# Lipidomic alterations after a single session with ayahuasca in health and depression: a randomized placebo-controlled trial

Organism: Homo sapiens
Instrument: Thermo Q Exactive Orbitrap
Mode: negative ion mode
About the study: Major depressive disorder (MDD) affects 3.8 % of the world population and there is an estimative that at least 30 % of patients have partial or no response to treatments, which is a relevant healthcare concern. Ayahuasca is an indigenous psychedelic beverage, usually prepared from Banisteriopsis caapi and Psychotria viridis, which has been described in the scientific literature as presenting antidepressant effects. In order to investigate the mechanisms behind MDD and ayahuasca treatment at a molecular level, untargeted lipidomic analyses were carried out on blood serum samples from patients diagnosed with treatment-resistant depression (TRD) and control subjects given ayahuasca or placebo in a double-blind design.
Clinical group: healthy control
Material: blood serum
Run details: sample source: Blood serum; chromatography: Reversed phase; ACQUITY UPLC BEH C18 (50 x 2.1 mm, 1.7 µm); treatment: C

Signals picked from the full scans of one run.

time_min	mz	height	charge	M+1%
10.22	417.3226	3.2e5	-	-
10.22	853.5896	2.2e5	-	-
10.22	677.2909	1.6e5	-	-
10.22	387.3303	1.5e5	-	-
10.22	403.2338	1.5e5	-	-
10.22	537.6782	1.5e5	-	-
10.23	178.1238	3.1e5	-	-
10.23	734.5685	1.9e5	-	-
10.23	243.1239	1.8e5	-	-
10.23	203.0299	1.8e5	-	-
10.23	180.0667	1.7e5	-	-
10.23	445.2437	1.4e5	-	-
10.24	378.0587	2.3e5	-	-
10.24	563.2844	2.1e5	-	-
10.24	202.9970	2.1e5	-	-
10.24	157.0506	2.0e5	-	-
10.24	280.9742	1.9e5	-	-
10.24	327.2541	1.8e5	-	-
10.25	287.9117	1.8e5	-	-
10.25	283.1915	1.7e5	-	-
10.27	449.0984	2.6e5	-	-
10.27	667.3162	1.8e5	-	-
10.27	200.1739	1.4e5	-	-
10.28	487.2905	2.6e5	-	-
10.28	507.4786	1.9e5	-	-
10.28	229.1081	1.8e5	-	-
10.29	257.1397	2.7e5	-	-
10.29	331.1765	1.9e5	-	-
10.29	537.0149	1.7e5	-	-
10.29	239.1289	1.6e5	-	-
10.30	407.1871	2.0e5	-	-
10.30	333.1556	1.8e5	-	-
10.30	140.9724	1.7e5	-	-
10.30	364.8891	1.7e5	-	-
10.30	465.0395	1.6e5	-	-
10.30	276.9314	1.4e5	-	-
10.30	173.1184	1.3e5	-	-
10.32	389.0768	3.5e5	-	-
10.32	356.9752	2.3e5	-	-
10.32	314.8735	2.1e5	-	-
10.33	391.3059	2.1e5	-	-
10.34	224.0235	1.8e5	-	-
10.35	474.8539	4.0e5	-	-
10.35	375.2939	3.1e5	-	-
10.35	297.2801	2.3e5	-	-
10.35	194.9885	2.0e5	-	-
10.35	269.0133	1.9e5	-	-
10.35	401.9993	1.4e5	-	-
10.36	423.4212	4.2e5	-	-
10.36	825.3085	3.3e5	-	-
10.36	209.0045	3.3e5	-	-
10.36	313.9312	3.0e5	-	-
10.36	259.1553	2.2e5	-	-
10.36	113.0609	1.8e5	-	-
10.36	675.3481	1.7e5	-	-
10.38	213.0258	4.1e5	-	-
10.38	766.2883	4.0e5	-	-
10.38	661.5264	3.7e5	-	-
10.38	329.1608	3.3e5	-	-
10.38	644.3579	2.6e5	-	-
10.38	271.1191	2.1e5	-	-
10.38	383.9841	2.1e5	-	-
10.39	805.2604	2.6e5	-	-
10.39	387.2027	2.3e5	-	-
10.39	431.2286	2.0e5	-	-
10.40	494.8993	4.0e5	-	-
10.40	478.9342	3.8e5	-	-
10.40	769.3174	3.2e5	1	69
10.40	804.2629	3.1e5	-	-
10.40	469.3112	2.4e5	-	-
10.40	245.1030	2.4e5	-	-
10.40	372.8867	2.1e5	-	-
10.40	317.1972	1.6e5	-	-
10.41	765.3413	3.8e5	-	-
10.41	550.8402	3.3e5	-	-
10.41	200.9452	2.7e5	-	-
10.41	287.9117	2.5e5	-	-
10.41	243.1240	2.3e5	-	-
10.41	693.3401	2.3e5	-	-
10.41	769.3665	2.2e5	-	-
10.41	490.2507	1.8e5	-	-
10.41	507.4782	1.6e5	-	-
10.42	490.8736	4.1e5	-	-
10.42	968.8245	3.7e5	1	73
10.42	336.9522	3.2e5	-	-
10.42	828.2828	2.8e5	-	-
10.42	621.2076	2.7e5	-	-
10.42	319.0339	2.6e5	-	-
10.42	459.3278	2.3e5	-	-
10.42	457.9990	2.2e5	-	-
10.43	315.9277	3.8e5	-	-
10.43	766.3428	3.5e5	-	-
10.43	331.1765	2.8e5	-	-
10.43	369.3010	2.0e5	-	-
10.43	276.9589	2.0e5	-	-
10.43	695.6306	1.7e5	-	-
10.45	255.9491	3.6e5	-	-
10.45	428.9155	3.2e5	-	-
10.45	437.2764	2.3e5	-	-
10.45	345.1559	2.2e5	-	-
10.45	217.1082	2.1e5	-	-
10.46	819.3133	3.2e5	-	-
10.46	192.1395	3.1e5	-	-
10.46	689.3094	3.1e5	-	-
10.46	300.0816	2.7e5	-	-
10.46	403.1972	2.5e5	-	-
10.46	397.9312	1.8e5	-	-
10.46	187.0976	1.8e5	-	-
10.47	593.3178	3.5e5	-	-
10.47	396.9831	3.2e5	-	-
10.47	396.8765	2.4e5	-	-
10.47	332.8841	2.2e5	-	-
10.47	609.3865	2.2e5	-	-
10.47	300.9124	2.2e5	-	-
10.47	376.8917	2.2e5	-	-
10.47	870.6790	2.2e5	-	-
10.47	537.6779	2.1e5	-	-
10.48	616.2717	4.1e5	1	56
10.48	689.5579	3.7e5	-	-
10.48	350.8503	3.6e5	-	-
10.48	733.5665	3.5e5	-	-
10.48	531.2845	3.5e5	-	-
10.48	203.0298	2.7e5	-	-
10.48	537.4018	2.5e5	-	-
10.48	717.3382	2.3e5	-	-
10.48	445.2438	1.8e5	-	-
10.49	375.8946	3.6e5	-	-
10.49	734.5689	3.6e5	-	-
10.49	316.9247	2.8e5	-	-
10.49	711.3429	2.8e5	-	-
10.49	547.2620	2.7e5	-	-
10.49	224.0235	2.4e5	-	-
10.49	268.9017	2.4e5	-	-
10.49	820.3146	2.4e5	-	-
10.51	563.2795	3.3e5	-	-
10.51	314.9158	3.1e5	-	-
10.51	235.9538	2.9e5	-	-
10.51	301.1657	2.3e5	-	-
10.51	950.6107	2.2e5	-	-
10.51	360.0167	2.1e5	-	-
10.52	445.2571	3.9e5	-	-
10.52	711.3042	3.5e5	-	-
10.52	621.2082	3.4e5	-	-
10.52	256.9462	3.3e5	-	-
10.52	312.8992	3.2e5	-	-
10.52	496.8907	3.0e5	-	-
10.52	713.3018	2.9e5	-	-
10.52	264.1607	2.7e5	-	-
10.52	331.1400	2.5e5	-	-
10.52	478.9858	2.5e5	-	-
10.52	572.8235	2.5e5	-	-
10.52	651.2478	1.9e5	-	-
10.52	641.2604	1.6e5	-	-
10.53	535.3863	4.1e5	-	-
10.53	291.0078	4.0e5	-	-
10.53	572.8769	3.8e5	-	-
10.53	663.6300	3.3e5	-	-
10.53	301.0108	3.3e5	-	-
10.53	216.0045	3.3e5	-	-
10.53	302.9992	3.3e5	-	-
10.53	556.8571	3.0e5	-	-
10.53	375.1664	2.9e5	-	-
10.53	124.8474	1.9e5	-	-
10.53	124.8493	1.8e5	-	-
10.54	619.3508	2.6e5	-	-
10.54	562.2891	2.5e5	-	-
10.54	101.0608	2.4e5	-	-
10.54	500.9166	2.3e5	-	-
10.54	465.5740	1.9e5	-	-
10.55	294.8886	3.4e5	-	-
10.55	442.9800	2.8e5	-	-
10.55	561.4525	2.7e5	-	-
10.56	472.9172	3.2e5	-	-
10.56	183.0331	3.0e5	-	-
10.56	314.9810	2.8e5	-	-
10.56	331.1764	2.5e5	-	-
10.56	317.1971	1.9e5	-	-
10.56	209.9690	1.7e5	-	-
10.58	480.3255	3.9e5	-	-
10.58	491.2457	3.6e5	-	-
10.58	202.0295	3.5e5	-	-
10.58	743.3357	3.4e5	-	-
10.58	204.0001	2.6e5	-	-
10.58	287.0448	2.4e5	-	-
10.58	334.9386	2.4e5	-	-
10.58	544.2320	2.4e5	-	-
10.58	216.9181	2.3e5	-	-
10.58	283.1917	2.1e5	-	-
10.59	568.3536	4.2e5	-	-
10.59	707.6559	3.5e5	-	-
10.59	290.8837	3.4e5	-	-
10.59	670.5744	3.0e5	-	-
10.59	557.3005	2.9e5	-	-
10.59	304.9644	2.6e5	-	-
10.59	319.0340	2.5e5	-	-
10.59	217.0882	2.4e5	-	-
10.59	497.3154	1.8e5	-	-
10.60	412.9507	4.1e5	-	-
10.60	276.9433	4.1e5	-	-
10.60	365.0319	4.0e5	-	-
10.60	630.3423	3.9e5	-	-
10.60	667.3168	3.6e5	-	-
10.60	252.9789	2.7e5	-	-
10.60	373.0108	2.6e5	-	-
10.60	449.0985	2.4e5	-	-
10.60	595.2774	2.2e5	-	-
10.60	389.2915	1.7e5	-	-
10.61	743.2952	3.0e5	-	-
10.61	447.3339	2.7e5	-	-
10.61	547.2610	2.5e5	-	-
10.61	202.9970	2.1e5	-	-
10.61	621.2617	2.0e5	-	-
10.62	769.3672	3.5e5	-	-
10.62	239.0959	2.8e5	-	-
10.62	866.5923	2.7e5	-	-
10.62	689.3096	2.2e5	-	-
10.62	657.3172	2.1e5	-	-
10.63	545.4577	3.8e5	-	-
10.63	437.0259	2.7e5	-	-
10.63	437.2765	2.7e5	-	-
10.63	417.3227	2.5e5	-	-
10.63	475.2546	2.4e5	-	-
10.63	378.9853	1.9e5	-	-
10.63	330.9474	1.7e5	-	-
10.65	376.8917	2.5e5	-	-
10.65	712.3058	2.2e5	-	-
10.65	305.1610	2.0e5	-	-
10.66	293.8914	3.9e5	-	-
10.66	156.9442	3.9e5	-	-
10.66	196.9944	3.6e5	-	-
10.66	804.5765	2.8e5	-	-
10.66	151.0401	2.8e5	-	-
10.66	492.9625	2.7e5	-	-
10.66	715.3955	2.6e5	-	-
10.66	353.9294	2.6e5	-	-
10.66	257.1033	2.4e5	-	-
10.66	101.0608	2.3e5	-	-
10.66	407.2817	2.0e5	-	-
10.67	693.3390	3.9e5	-	-
10.67	548.3150	2.4e5	-	-
10.67	217.0171	2.2e5	-	-
10.67	487.2906	2.0e5	-	-
10.68	670.5746	3.1e5	-	-
10.68	144.1111	2.3e5	-	-
10.68	141.0244	2.0e5	-	-
10.68	203.9829	1.9e5	-	-
10.70	141.0112	4.2e5	-	-
10.70	874.3041	3.8e5	-	-
10.70	621.4740	3.3e5	-	-
10.70	727.2830	2.8e5	-	-
10.70	301.1661	2.4e5	-	-
10.71	549.5259	2.9e5	-	-
10.71	459.3276	2.8e5	-	-
10.71	419.2286	2.2e5	-	-
10.72	418.9677	3.7e5	-	-
10.72	183.1027	2.5e5	-	-
10.72	216.9183	2.4e5	-	-
10.72	217.1082	2.3e5	-	-
10.72	703.6612	2.1e5	-	-
10.73	360.9769	4.2e5	-	-
10.73	334.9930	2.8e5	-	-
10.73	651.5211	2.7e5	-	-
10.73	396.8766	2.5e5	-	-
10.73	140.9723	2.2e5	-	-
10.73	552.3651	2.1e5	-	-
10.73	389.2906	2.0e5	-	-
10.73	661.5270	2.0e5	-	-
10.74	297.0082	3.4e5	-	-
10.74	185.1184	2.8e5	-	-
10.75	838.3279	4.0e5	-	-
10.75	156.0014	3.4e5	-	-
10.75	643.5551	3.1e5	-	-
10.75	751.3067	2.7e5	-	-
10.75	226.1453	2.6e5	-	-
10.75	510.9188	2.5e5	-	-
10.75	216.9887	2.4e5	-	-
10.75	203.0299	2.2e5	-	-
10.75	500.9166	2.2e5	-	-
10.75	312.8995	1.9e5	-	-
10.77	416.9760	3.2e5	-	-
10.77	897.3476	2.6e5	-	-
10.77	363.2029	2.4e5	-	-
10.77	125.0432	2.3e5	-	-
10.77	195.9332	2.3e5	-	-
10.78	551.3633	4.3e5	-	-
10.78	705.6766	3.3e5	-	-
10.78	228.0454	2.9e5	-	-
10.78	677.5369	2.8e5	-	-
10.78	396.3929	2.7e5	-	-
10.78	449.0983	2.2e5	-	-
10.78	209.0674	1.9e5	-	-
10.79	284.0305	2.9e5	-	-
10.79	813.3368	2.8e5	-	-
10.79	469.3117	1.6e5	-	-
10.80	359.2080	3.0e5	-	-
10.80	314.9805	2.8e5	-	-
10.80	416.9421	2.5e5	-	-
10.80	174.9925	2.5e5	-	-
10.80	867.5965	2.0e5	-	-
10.81	875.3020	4.0e5	1	62
10.81	465.3425	3.8e5	-	-
10.81	574.9657	3.7e5	-	-
10.81	517.3009	3.1e5	-	-
10.81	328.9592	2.9e5	-	-
10.81	749.7023	2.8e5	-	-
10.81	759.3489	2.6e5	-	-
10.81	257.0521	2.5e5	-	-
10.81	319.1767	1.8e5	-	-
10.83	372.8866	2.8e5	-	-
10.83	605.4635	2.6e5	-	-
10.83	194.9887	2.5e5	-	-
10.83	303.1451	2.0e5	-	-
10.84	794.5468	3.7e5	-	-
10.84	394.9794	3.6e5	-	-
10.84	839.3267	3.3e5	-	-
10.84	323.2210	1.9e5	-	-
10.85	643.5556	3.0e5	-	-
10.85	141.0616	2.3e5	-	-
10.85	135.0452	2.2e5	-	-
10.85	585.3316	2.1e5	-	-
10.86	627.5206	2.5e5	-	-
10.86	345.1924	2.4e5	-	-
10.86	543.2302	2.3e5	-	-
10.87	285.0265	3.8e5	-	-
10.87	301.0779	3.5e5	-	-
10.87	389.2903	2.3e5	-	-
10.87	211.1341	2.3e5	-	-
10.89	356.9752	4.0e5	-	-
10.89	561.3269	2.1e5	-	-
10.89	472.9175	2.0e5	-	-
10.90	745.7085	2.3e5	-	-
10.90	327.1909	2.2e5	-	-
10.91	610.3882	4.1e5	-	-
10.91	168.9143	2.4e5	-	-
10.91	375.8944	1.8e5	-	-
10.92	791.7498	2.8e5	-	-
10.92	202.9971	2.8e5	-	-
10.92	396.9830	2.5e5	-	-
10.92	549.3655	2.4e5	-	-
10.92	760.4053	2.2e5	-	-
10.93	305.1609	2.2e5	-	-
10.94	529.4630	3.9e5	-	-
10.94	227.1655	2.4e5	-	-
10.94	198.9757	2.3e5	-	-
10.94	299.1868	2.1e5	-	-
10.96	125.0432	2.6e5	-	-
10.96	358.9621	2.4e5	-	-
10.97	416.9421	2.5e5	-	-
10.97	661.5261	2.3e5	-	-
10.97	408.1907	2.2e5	-	-
10.97	141.0243	1.9e5	-	-
10.98	759.4039	3.3e5	-	-
10.98	621.0019	2.5e5	-	-
10.98	328.8853	2.0e5	-	-
10.98	217.0170	1.9e5	-	-
10.98	387.1668	1.7e5	-	-
10.99	627.5601	3.5e5	-	-
10.99	227.1291	1.9e5	-	-
10.99	213.0157	1.8e5	-	-
11.00	475.2554	2.9e5	-	-
11.00	172.1425	2.6e5	-	-
11.00	360.9769	2.4e5	-	-
11.00	660.5531	2.1e5	-	-
11.02	925.8110	3.1e5	-	-
11.02	857.6140	2.8e5	-	-
11.02	173.0043	2.7e5	-	-
11.03	215.1290	2.7e5	-	-
11.03	351.2522	2.2e5	-	-
11.03	269.1398	1.8e5	-	-
11.04	239.1288	3.1e5	-	-
11.04	361.2238	2.4e5	-	-
11.04	188.0354	1.9e5	-	-
11.05	789.7698	3.3e5	-	-
11.05	371.1709	3.0e5	-	-
11.05	287.0450	2.3e5	-	-
11.05	287.1865	2.0e5	-	-
11.06	309.2052	2.7e5	-	-
11.06	255.1241	2.6e5	-	-
11.06	216.9891	2.3e5	-	-
11.06	931.5151	2.1e5	-	-
11.08	416.9761	3.2e5	-	-
11.08	305.1609	2.4e5	-	-
11.08	199.0528	2.0e5	-	-
11.09	853.5351	2.3e5	-	-
11.09	485.3080	2.0e5	-	-
11.10	437.4365	4.3e5	-	-
11.10	350.9480	3.1e5	-	-
11.10	869.6752	3.0e5	-	-
11.10	327.1453	2.8e5	-	-
11.10	419.2287	2.5e5	-	-
11.10	329.2333	2.3e5	-	-
11.10	323.2210	2.2e5	-	-
11.10	203.0296	1.6e5	-	-
11.11	464.0159	3.0e5	-	-
11.11	306.0268	2.9e5	-	-
11.11	141.0617	2.0e5	-	-
11.12	345.1922	2.8e5	-	-
11.13	889.5136	2.8e5	-	-
11.13	755.5450	2.5e5	-	-
11.13	419.2657	2.2e5	-	-
